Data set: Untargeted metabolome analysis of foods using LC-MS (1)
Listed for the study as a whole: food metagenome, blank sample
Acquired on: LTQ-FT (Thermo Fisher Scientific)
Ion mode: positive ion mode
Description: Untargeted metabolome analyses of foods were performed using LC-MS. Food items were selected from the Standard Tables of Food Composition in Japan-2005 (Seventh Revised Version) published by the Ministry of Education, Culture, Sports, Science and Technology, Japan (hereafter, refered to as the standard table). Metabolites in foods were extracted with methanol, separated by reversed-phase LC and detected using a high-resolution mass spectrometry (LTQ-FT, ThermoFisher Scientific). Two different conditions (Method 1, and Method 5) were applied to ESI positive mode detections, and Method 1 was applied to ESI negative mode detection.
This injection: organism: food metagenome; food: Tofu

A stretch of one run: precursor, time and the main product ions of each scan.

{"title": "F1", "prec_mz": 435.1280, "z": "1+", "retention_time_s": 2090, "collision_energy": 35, "mz_values": [297.154,389.154,407.133,417.016], "intensity_values": [60,411,45,999]}

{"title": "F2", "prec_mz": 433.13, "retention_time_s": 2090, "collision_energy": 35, "mz_values": [126.915,144.936,162.972,271.063,288.994,306.914,397.064,415.161], "intensity_values": [999,135,170,91,251,246,70,114]}

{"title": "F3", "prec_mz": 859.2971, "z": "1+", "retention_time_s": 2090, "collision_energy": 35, "mz_values": [433.128,434.235,540.559,565.138,566.320,567.003,739.004,756.606,784.187,788.840,796.727,809.050,817.401,831.756,837.760,838.860,840.002,842.652,846.637,847.631,849.505,852.224], "intensity_values": [367,319,473,318,218,465,325,235,280,652,459,515,757,999,349,483,948,398,383,231,273,232]}

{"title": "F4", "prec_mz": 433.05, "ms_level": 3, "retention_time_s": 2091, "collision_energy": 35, "mz_values": [126.990,145.016,161.950,162.837,270.828,289.024,307.143,397.385], "intensity_values": [999,65,50,51,79,340,33,43]}

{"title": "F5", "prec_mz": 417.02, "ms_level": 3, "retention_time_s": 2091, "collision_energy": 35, "mz_values": [297.223,389.135], "intensity_values": [51,999]}

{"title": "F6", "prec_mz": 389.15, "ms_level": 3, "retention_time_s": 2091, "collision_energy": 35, "mz_values": [251.197,269.073,293.182,323.084,335.198,353.080,371.198], "intensity_values": [34,356,470,936,203,445,999]}

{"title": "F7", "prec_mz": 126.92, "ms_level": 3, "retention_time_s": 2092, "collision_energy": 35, "mz_values": [98.951,109.049], "intensity_values": [999,934]}

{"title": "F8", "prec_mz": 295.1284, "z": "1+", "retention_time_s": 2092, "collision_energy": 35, "mz_values": [119.982,166.011,278.213], "intensity_values": [130,999,116]}

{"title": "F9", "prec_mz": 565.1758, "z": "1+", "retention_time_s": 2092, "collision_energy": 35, "mz_values": [433.068], "intensity_values": [999]}

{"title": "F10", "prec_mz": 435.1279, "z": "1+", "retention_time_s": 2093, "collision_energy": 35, "mz_values": [297.072,389.136,407.109,417.043], "intensity_values": [57,420,33,999]}

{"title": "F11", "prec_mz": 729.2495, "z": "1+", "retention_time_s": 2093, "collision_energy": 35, "mz_values": [230.210,433.488,566.052,607.170,630.682,638.393,652.742,653.985,654.814,660.802,671.099,672.126,685.453,697.209,700.433,701.933,704.898,707.226,716.447,717.419,719.520,720.769], "intensity_values": [99,120,106,136,126,143,125,999,304,141,143,104,136,156,368,104,262,316,644,231,236,134]}

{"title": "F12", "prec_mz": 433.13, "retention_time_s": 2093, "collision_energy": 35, "mz_values": [126.915,144.908,162.967,270.946,289.048,307.124,327.288,328.186,373.206,397.043,414.979,423.491], "intensity_values": [999,93,127,76,232,177,30,55,34,44,126,54]}

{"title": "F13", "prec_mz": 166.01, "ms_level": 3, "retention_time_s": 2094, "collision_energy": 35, "mz_values": [120.029,148.992], "intensity_values": [999,114]}

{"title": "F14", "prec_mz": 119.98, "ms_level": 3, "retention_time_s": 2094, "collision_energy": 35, "mz_values": [93.094,103.011], "intensity_values": [99,999]}

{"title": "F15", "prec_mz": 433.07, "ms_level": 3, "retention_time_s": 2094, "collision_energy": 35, "mz_values": [126.950,144.949,162.702,271.080,289.011,307.203,381.544,414.109], "intensity_values": [999,269,319,184,272,339,160,89]}

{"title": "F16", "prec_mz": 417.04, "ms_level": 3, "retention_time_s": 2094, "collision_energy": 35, "mz_values": [297.191,389.132], "intensity_values": [67,999]}

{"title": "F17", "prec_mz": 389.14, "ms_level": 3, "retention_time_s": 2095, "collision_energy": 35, "mz_values": [269.107,293.194,323.150,335.128,353.183,371.197], "intensity_values": [330,530,891,165,434,999]}

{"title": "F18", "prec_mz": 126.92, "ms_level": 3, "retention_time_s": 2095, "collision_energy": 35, "mz_values": [99.062], "intensity_values": [999]}

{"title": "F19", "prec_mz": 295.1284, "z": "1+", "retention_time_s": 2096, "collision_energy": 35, "mz_values": [119.967,166.070,278.187], "intensity_values": [130,999,79]}

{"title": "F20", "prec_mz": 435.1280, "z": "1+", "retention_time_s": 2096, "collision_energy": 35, "mz_values": [297.104,389.137,407.065,417.038], "intensity_values": [61,402,45,999]}

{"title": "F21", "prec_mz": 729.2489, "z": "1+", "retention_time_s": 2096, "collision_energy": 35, "mz_values": [328.197,424.151,432.802,435.073,472.126,491.215,549.165,552.126,560.875,563.947,582.841,653.998,654.674,655.375,657.805,672.452,673.836,682.023,684.775,700.454,710.839,719.287], "intensity_values": [134,73,51,99,58,255,173,70,120,80,122,887,312,159,165,64,87,45,115,191,83,999]}

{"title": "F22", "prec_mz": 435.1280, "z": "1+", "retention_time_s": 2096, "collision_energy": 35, "mz_values": [297.136,298.223,389.210,390.163,408.135,417.240,418.106], "intensity_values": [36,50,127,422,60,429,999]}

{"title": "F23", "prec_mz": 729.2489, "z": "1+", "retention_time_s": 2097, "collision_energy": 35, "mz_values": [257.313,288.245,351.303,491.897,592.676,595.984,654.658,655.599,669.006,679.037,681.126,689.690,691.855,702.271,704.223,706.421,707.575,709.625,712.390,713.519,714.555,718.184], "intensity_values": [88,98,105,137,102,80,999,220,208,254,80,592,93,81,176,167,521,199,177,344,300,276]}

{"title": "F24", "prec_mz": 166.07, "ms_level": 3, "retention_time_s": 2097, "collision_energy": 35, "mz_values": [120.056,148.965], "intensity_values": [999,98]}

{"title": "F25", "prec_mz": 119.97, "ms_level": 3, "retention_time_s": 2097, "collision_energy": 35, "mz_values": [93.106,106.190], "intensity_values": [605,999]}

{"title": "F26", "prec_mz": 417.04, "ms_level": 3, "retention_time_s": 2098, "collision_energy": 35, "mz_values": [297.184,389.176], "intensity_values": [68,999]}

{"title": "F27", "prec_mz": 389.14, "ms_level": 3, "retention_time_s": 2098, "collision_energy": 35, "mz_values": [269.193,293.221,323.084,335.193,353.224,371.129], "intensity_values": [455,534,824,253,337,999]}

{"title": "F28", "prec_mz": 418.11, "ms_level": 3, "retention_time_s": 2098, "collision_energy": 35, "mz_values": [298.130,390.088], "intensity_values": [40,999]}

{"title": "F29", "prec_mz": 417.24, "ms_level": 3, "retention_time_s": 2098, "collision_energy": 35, "mz_values": [297.202,389.135], "intensity_values": [84,999]}

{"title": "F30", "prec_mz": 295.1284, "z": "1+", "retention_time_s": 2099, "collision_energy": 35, "mz_values": [120.057,166.006,277.241,278.220], "intensity_values": [120,999,33,87]}
